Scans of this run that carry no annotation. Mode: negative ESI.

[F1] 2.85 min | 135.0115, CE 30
mz	134.037	135.046
Relative intensity	100	73

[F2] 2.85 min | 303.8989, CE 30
mz	134.037	222.926	223.933
Relative intensity	54	100	15

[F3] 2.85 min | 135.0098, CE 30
mz	106.042
Relative intensity	100

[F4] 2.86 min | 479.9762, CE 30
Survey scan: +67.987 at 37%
mz	324.011	367.997	411.989
Relative intensity	27	24	100

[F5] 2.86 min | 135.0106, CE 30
mz	134.037	135.044
Relative intensity	100	68

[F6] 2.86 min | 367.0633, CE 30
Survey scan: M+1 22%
mz	279.083	323.075	367.063
Relative intensity	100	37	14

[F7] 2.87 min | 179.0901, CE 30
mz	106.042	107.050	108.021	109.029	117.034	133.029	134.037	135.045
Relative intensity	5	16	3	3	8	3	100	100

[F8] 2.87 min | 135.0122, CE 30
mz	117.034
Relative intensity	100

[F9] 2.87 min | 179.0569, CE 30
mz	106.042	107.050	108.021	109.029	117.034	134.037	135.045
Relative intensity	5	11	4	3	7	92	100

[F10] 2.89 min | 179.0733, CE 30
mz	106.042	107.050	108.021	117.034	134.037	135.045
Relative intensity	5	12	5	8	99	100

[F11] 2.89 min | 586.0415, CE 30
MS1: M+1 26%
mz	233.962	291.966	393.978	411.991	412.996	424.011	454.002	586.050
Relative intensity	25	47	56	52	15	100	47	27

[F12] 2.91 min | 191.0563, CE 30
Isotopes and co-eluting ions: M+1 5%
mz	109.030
Relative intensity	100

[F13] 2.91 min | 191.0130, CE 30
mz	108.022	109.030
Relative intensity	81	100

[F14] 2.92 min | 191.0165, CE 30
mz	108.021	109.028
Relative intensity	86	100

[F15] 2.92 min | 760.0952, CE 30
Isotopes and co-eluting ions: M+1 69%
mz	337.400	364.029	407.008	408.015	553.066	598.068	760.101
Relative intensity	18	18	100	65	48	87	67

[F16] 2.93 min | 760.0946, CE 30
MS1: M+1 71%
mz	406.000	406.026	407.009	408.015	553.063	598.062	760.095
Relative intensity	31	10	100	38	16	57	56

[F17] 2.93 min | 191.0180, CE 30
mz	108.021	109.030	111.043	127.040
Relative intensity	89	93	52	100

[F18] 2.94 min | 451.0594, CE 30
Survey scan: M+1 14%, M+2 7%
mz	135.045	173.046	191.056
Relative intensity	25	19	100

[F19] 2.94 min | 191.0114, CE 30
mz	108.023	109.028	111.009	111.043	127.040
Relative intensity	86	100	59	79	90

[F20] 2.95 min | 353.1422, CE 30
mz	111.045	127.040	135.045	173.045	179.035	191.056
Relative intensity	3	4	31	16	8	100

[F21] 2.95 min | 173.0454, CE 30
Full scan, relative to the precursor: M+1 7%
mz	114.606
Relative intensity	100

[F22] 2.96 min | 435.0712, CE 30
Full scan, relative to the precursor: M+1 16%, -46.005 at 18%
mz	135.045	173.046	179.034	191.056
Relative intensity	10	30	20	100

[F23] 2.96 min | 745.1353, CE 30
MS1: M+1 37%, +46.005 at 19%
mz	173.044	179.035	191.056	353.089	375.073	391.044	745.140
Relative intensity	9	7	9	10	12	100	7

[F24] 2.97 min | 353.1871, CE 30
mz	127.039	135.045	161.024	173.045	179.035	191.056
Relative intensity	5	32	3	17	11	100

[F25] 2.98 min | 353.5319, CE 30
mz	127.039	134.036	135.045	136.047	173.045	174.047	179.035	191.056	192.059
Relative intensity	5	4	36	6	14	3	11	100	20

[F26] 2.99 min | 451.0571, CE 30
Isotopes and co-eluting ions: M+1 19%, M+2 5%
mz	135.044	173.045	179.035	191.057
Relative intensity	16	39	25	100

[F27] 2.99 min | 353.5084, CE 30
mz	111.045	127.040	134.037	135.045	136.048	173.045	174.049	179.035	191.056	192.060
Relative intensity	4	4	4	45	7	18	4	12	100	22

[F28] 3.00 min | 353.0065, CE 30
mz	111.045	127.040	135.045	161.024	173.045	179.035	191.056
Relative intensity	3	4	36	3	17	11	100

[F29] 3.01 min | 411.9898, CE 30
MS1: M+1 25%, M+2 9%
mz	134.039	189.972	204.960	321.995	323.002	324.008	349.990	366.992	368.001	411.988
Relative intensity	8	16	18	7	46	100	8	28	19	25

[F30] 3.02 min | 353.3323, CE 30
mz	111.045	127.040	135.045	173.045	179.035	191.056
Relative intensity	3	4	34	18	11	100

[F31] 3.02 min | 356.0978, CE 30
mz	135.043	136.050	175.051	191.057	192.059	193.063	194.064
Relative intensity	38	34	31	86	49	36	100

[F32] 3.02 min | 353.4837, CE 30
mz	111.044	127.039	135.045	161.025	173.045	179.034	191.056	192.059
Relative intensity	3	5	37	3	16	9	100	7

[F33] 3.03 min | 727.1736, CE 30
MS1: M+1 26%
mz	173.045	179.036	191.055	353.087
Relative intensity	26	18	100	57

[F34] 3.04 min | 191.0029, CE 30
mz	108.022	109.029	111.043	127.039
Relative intensity	60	100	54	58

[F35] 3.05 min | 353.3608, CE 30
mz	111.045	127.039	134.037	135.045	161.024	173.045	179.035	191.056
Relative intensity	4	5	3	34	3	18	10	100

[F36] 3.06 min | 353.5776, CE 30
mz	127.040	134.035	135.045	136.048	173.045	174.049	179.035	180.039	191.056	192.059
Relative intensity	6	3	31	27	14	14	10	11	100	66

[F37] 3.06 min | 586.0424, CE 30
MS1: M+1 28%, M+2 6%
mz	291.968	292.978	378.007	393.979	395.992	411.990	413.000	424.011	454.003	540.036
Relative intensity	74	42	38	57	27	46	32	100	38	49

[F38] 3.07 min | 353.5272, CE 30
mz	127.039	135.045	136.048	161.024	173.045	174.048	179.035	180.037	191.056	192.060
Relative intensity	4	42	7	5	22	3	8	4	100	23

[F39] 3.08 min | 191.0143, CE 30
mz	108.020	109.030	127.039
Relative intensity	57	100	25

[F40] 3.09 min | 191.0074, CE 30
mz	108.021	109.028	111.044	127.039
Relative intensity	90	100	66	52

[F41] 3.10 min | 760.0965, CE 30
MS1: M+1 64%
mz	360.995	362.012	406.001	407.007	408.015	425.020	552.055	553.066	598.065	760.095
Relative intensity	9	18	21	100	62	15	9	34	72	86

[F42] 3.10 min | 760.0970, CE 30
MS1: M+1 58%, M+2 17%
mz	346.015	362.012	406.003	407.007	408.018	524.039	552.059	553.066	598.065	760.094
Relative intensity	13	13	15	82	49	8	11	24	100	60

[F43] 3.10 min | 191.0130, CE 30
mz	109.030	111.044	137.023
Relative intensity	100	45	38

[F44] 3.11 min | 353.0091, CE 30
mz	111.045	127.040	135.045	161.024	173.045	179.035	191.056
Relative intensity	3	4	36	3	18	11	100

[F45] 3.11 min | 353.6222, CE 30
mz	127.039	134.037	135.045	136.048	173.045	174.049	179.035	180.038	191.056	192.059
Relative intensity	6	4	35	30	21	17	9	14	100	82

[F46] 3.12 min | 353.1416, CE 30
mz	127.040	135.045	173.045	179.035	191.056
Relative intensity	4	36	19	11	100

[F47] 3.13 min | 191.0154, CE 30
mz	108.020	109.029	127.039	137.022
Relative intensity	36	100	45	16

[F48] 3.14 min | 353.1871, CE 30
mz	127.040	135.045	173.045	179.034	191.056
Relative intensity	4	38	19	11	100

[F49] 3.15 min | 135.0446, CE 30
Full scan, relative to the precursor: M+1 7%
mz	134.037
Relative intensity	100

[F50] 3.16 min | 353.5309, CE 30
mz	127.039	134.037	135.045	136.048	161.024	173.045	179.035	180.039	191.056	192.059
Relative intensity	5	4	47	8	4	21	8	4	100	20

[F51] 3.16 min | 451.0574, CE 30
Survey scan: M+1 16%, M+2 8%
mz	135.047	173.045	179.035	191.056
Relative intensity	13	20	19	100

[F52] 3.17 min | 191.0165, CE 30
mz	108.021	109.029	127.040
Relative intensity	37	100	48

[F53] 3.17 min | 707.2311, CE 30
mz	135.045	173.045	179.035	191.056	353.088
Relative intensity	8	78	52	100	96

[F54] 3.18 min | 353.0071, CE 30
mz	111.045	127.040	134.037	135.045	161.024	173.045	179.035	191.056
Relative intensity	3	4	3	45	3	23	13	100

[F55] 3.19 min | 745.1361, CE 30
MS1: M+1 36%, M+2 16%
mz	191.057	353.088	375.068	391.045	745.131
Relative intensity	7	14	7	100	6

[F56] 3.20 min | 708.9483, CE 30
mz	173.045	174.049	179.035	180.038	191.056	192.059	193.061	353.088	354.091	355.094
Relative intensity	82	31	52	25	100	32	23	66	68	64

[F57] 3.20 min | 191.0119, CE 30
mz	108.021	109.029	111.045
Relative intensity	38	100	35

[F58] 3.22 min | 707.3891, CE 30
mz	135.045	155.035	173.045	179.035	191.056	353.088
Relative intensity	10	3	87	59	100	99

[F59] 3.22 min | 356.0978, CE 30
mz	135.044	136.047	137.053	175.050	191.057	193.063	194.064
Relative intensity	43	53	20	44	50	100	89

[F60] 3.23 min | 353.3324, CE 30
mz	111.045	127.040	135.045	161.024	173.045	179.035	191.056
Relative intensity	3	4	47	4	23	13	100

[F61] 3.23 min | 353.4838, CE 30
mz	111.044	127.040	134.037	135.045	161.024	173.045	179.035	191.056	192.059
Relative intensity	4	6	5	45	4	22	13	100	7

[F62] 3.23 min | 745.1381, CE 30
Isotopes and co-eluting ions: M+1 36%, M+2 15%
mz	173.046	179.035	191.053	353.089	375.072	391.044	407.008	425.003	745.130
Relative intensity	10	9	7	15	13	100	5	3	8

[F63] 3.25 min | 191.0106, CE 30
mz	108.022	109.029	111.046	127.040
Relative intensity	49	100	49	43

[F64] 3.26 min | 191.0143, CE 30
mz	108.021	109.029	127.038
Relative intensity	56	100	70

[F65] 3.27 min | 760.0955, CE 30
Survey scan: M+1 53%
mz	275.972	346.015	362.011	379.012	407.008	408.015	425.020	553.063	598.064	760.099
Relative intensity	8	12	9	8	95	48	12	24	100	70

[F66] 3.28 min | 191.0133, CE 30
mz	108.021	109.028
Relative intensity	100	93

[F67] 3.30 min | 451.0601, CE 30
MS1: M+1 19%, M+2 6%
mz	127.037	135.045	173.045	179.036	191.055
Relative intensity	10	9	23	13	100

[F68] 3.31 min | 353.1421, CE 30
mz	111.045	127.040	134.037	135.045	137.024	161.024	173.045	179.035	191.056
Relative intensity	3	4	3	42	3	3	22	12	100

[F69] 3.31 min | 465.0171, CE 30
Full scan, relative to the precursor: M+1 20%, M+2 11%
mz	173.047	191.056	192.996	211.007	375.070	385.063
Relative intensity	19	100	56	4	7	6

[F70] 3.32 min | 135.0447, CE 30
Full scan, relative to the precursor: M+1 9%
mz	134.038
Relative intensity	100

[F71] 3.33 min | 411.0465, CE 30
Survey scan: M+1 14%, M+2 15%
mz	135.046	161.022	179.035	191.054	201.016	375.072
Relative intensity	46	21	100	79	58	95

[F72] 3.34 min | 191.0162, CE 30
mz	109.030
Relative intensity	100

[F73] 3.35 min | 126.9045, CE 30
mz	126.903
Relative intensity	100

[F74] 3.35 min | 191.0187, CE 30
mz	191.056
Relative intensity	100

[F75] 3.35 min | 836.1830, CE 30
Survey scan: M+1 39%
mz	191.058	327.033	371.024	563.085	635.827	644.122	836.190
Relative intensity	16	28	100	19	10	23	28

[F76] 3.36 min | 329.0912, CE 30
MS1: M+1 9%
mz	329.090
Relative intensity	100

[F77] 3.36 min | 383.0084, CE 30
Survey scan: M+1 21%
mz	125.024	175.040	191.056	285.042
Relative intensity	91	31	43	100

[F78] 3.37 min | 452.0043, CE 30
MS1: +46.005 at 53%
mz	205.966	234.973	363.021
Relative intensity	54	64	100

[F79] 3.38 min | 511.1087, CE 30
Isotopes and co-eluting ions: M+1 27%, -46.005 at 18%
mz	113.060	157.051	173.047	257.233	271.025	299.017	331.047
Relative intensity	35	100	27	14	27	34	35

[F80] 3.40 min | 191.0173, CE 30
mz	191.060
Relative intensity	100

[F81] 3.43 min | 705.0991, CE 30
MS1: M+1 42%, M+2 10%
mz	339.053	380.993	387.320	513.102	705.101
Relative intensity	26	29	8	18	100

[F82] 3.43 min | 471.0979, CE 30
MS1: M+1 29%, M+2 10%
mz	116.928	471.091
Relative intensity	41	100

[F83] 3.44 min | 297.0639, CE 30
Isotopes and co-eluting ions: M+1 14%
mz	135.030	135.046
Relative intensity	53	100

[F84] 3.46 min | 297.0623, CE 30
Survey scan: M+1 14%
mz	134.035	135.030	135.046	161.026
Relative intensity	25	100	47	26

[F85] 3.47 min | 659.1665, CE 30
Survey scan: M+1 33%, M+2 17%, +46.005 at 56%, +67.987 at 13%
mz	225.113	305.071
Relative intensity	4	100

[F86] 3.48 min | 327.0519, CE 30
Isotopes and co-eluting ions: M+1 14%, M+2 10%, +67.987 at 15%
mz	118.942	199.976	267.031
Relative intensity	100	7	59

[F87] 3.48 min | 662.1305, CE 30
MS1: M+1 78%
mz	141.001	143.048	158.990	267.070	272.088	283.043	301.054	305.073	345.044	465.269
Relative intensity	19	20	11	16	53	19	100	17	69	11

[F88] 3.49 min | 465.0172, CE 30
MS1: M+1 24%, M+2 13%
mz	191.056	192.996	385.064
Relative intensity	100	47	5

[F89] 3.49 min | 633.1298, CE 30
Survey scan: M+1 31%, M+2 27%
mz	225.113	305.070	327.051
Relative intensity	7	100	14

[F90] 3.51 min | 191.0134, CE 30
mz	109.029
Relative intensity	100

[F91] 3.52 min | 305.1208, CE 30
mz	109.066	135.081	147.081	151.115	163.112	165.093	181.123	225.113
Relative intensity	3	17	34	5	4	5	6	100

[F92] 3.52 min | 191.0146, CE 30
mz	109.030	111.044
Relative intensity	86	100

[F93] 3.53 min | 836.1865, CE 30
mz	191.056	248.987	305.068	327.033	371.023	519.101	563.085	644.124	836.184
Relative intensity	19	15	14	53	100	14	36	27	40

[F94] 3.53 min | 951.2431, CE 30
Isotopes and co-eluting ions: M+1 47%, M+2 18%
mz	285.041	653.180	771.177	789.189	951.247
Relative intensity	17	18	25	42	100

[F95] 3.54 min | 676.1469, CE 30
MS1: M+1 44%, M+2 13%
mz	128.034	254.079	272.087	305.069	359.062	371.032	403.050
Relative intensity	3	4	13	11	9	3	100

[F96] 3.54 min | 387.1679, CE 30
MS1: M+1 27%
mz	163.113
Relative intensity	100

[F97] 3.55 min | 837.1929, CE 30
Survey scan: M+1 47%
mz	305.070
Relative intensity	100

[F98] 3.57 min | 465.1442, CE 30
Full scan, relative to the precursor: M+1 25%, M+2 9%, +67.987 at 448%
mz	191.055	201.503	241.002	465.143
Relative intensity	23	2	3	100

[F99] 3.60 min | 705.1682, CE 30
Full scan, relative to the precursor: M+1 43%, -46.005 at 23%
mz	191.057	295.058	321.043	339.052	513.105
Relative intensity	15	6	4	61	100

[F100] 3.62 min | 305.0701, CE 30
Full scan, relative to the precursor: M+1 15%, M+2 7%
mz	135.082	147.081	225.113	305.068
Relative intensity	19	39	100	10

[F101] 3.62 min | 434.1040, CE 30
mz	135.045	161.025	173.046	179.036	191.057	243.065	428.512
Relative intensity	15	20	21	15	100	11	4

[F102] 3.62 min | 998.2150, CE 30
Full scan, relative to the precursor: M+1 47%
mz	248.984	353.088	371.025	465.143	466.148	644.120	681.132	725.124	954.222	998.218
Relative intensity	17	18	55	63	62	75	25	45	32	100

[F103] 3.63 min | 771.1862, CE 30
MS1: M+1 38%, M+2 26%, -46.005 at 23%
mz	239.060	339.051	383.101	531.114	771.197
Relative intensity	100	9	5	14	25

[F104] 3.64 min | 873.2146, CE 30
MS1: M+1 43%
mz	341.091
Relative intensity	100

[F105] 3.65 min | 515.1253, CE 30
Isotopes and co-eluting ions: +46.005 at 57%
mz	133.026	161.024	173.045	179.035	191.056	255.067	323.056	341.067	471.152	515.121
Relative intensity	9	100	43	39	94	13	24	13	15	16

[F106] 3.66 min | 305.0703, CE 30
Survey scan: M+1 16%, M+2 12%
mz	135.079	147.081	181.123	225.114
Relative intensity	17	31	18	100

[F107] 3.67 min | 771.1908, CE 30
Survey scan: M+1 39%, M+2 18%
mz	239.060	300.027	301.036	339.051	531.117	771.200
Relative intensity	100	11	5	9	6	62

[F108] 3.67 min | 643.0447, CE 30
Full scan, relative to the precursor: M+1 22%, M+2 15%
mz	173.045	191.056	248.986	299.037	327.034	339.050	369.084	371.023	563.088	643.046
Relative intensity	12	53	13	16	100	17	13	55	16	30

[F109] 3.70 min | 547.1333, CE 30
mz	135.045	161.022	173.045	191.056	193.050	207.051	229.016	284.033	307.082	339.053
Relative intensity	10	10	26	100	15	11	6	26	13	20

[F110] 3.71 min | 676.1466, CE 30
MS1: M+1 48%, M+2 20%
mz	109.029	237.024	248.987	249.023	272.090	325.074	327.033	359.060	371.022	403.051
Relative intensity	11	14	15	13	20	23	24	100	12	70

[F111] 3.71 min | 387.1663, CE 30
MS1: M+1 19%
mz	113.025	131.032	163.112	207.102	387.163
Relative intensity	32	26	100	71	70

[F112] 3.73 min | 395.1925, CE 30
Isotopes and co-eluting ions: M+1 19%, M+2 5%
mz	159.043
Relative intensity	100

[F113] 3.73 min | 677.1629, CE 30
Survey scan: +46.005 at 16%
mz	173.045	179.034	191.056	323.079	335.078	341.088	353.089	360.064	404.054	515.140
Relative intensity	14	29	25	13	13	20	48	30	23	100

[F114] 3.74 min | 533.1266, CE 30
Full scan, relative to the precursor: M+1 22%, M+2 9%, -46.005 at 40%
mz	135.045	173.045	179.035	191.056	207.051	208.054	209.055	341.058	353.088	371.097
Relative intensity	34	100	58	64	32	20	25	18	31	22

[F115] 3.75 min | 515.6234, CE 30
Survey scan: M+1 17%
mz	135.045	161.024	162.028	173.046	174.048	179.035	180.038	191.055	192.060	354.092
Relative intensity	29	28	11	98	38	100	38	71	17	20

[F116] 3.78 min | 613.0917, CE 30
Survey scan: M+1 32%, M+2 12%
mz	135.045	173.046	179.036	191.056	335.077	353.089	515.119	516.123
Relative intensity	4	12	14	36	4	100	33	10

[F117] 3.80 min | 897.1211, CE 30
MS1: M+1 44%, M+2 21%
mz	301.035	380.992	515.121
Relative intensity	98	100	7

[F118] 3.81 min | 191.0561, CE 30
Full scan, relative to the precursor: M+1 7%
mz	109.030
Relative intensity	100

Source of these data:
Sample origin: Ipomoea batatas
MS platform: Shimadzu LCMS-9030
Preparation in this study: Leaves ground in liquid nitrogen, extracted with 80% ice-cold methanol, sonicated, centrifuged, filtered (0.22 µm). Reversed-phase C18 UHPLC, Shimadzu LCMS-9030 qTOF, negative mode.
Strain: Atacama
Method: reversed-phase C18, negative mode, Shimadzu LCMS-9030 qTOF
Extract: 80% methanol
Material: leaves
Sample: number: 1
Project: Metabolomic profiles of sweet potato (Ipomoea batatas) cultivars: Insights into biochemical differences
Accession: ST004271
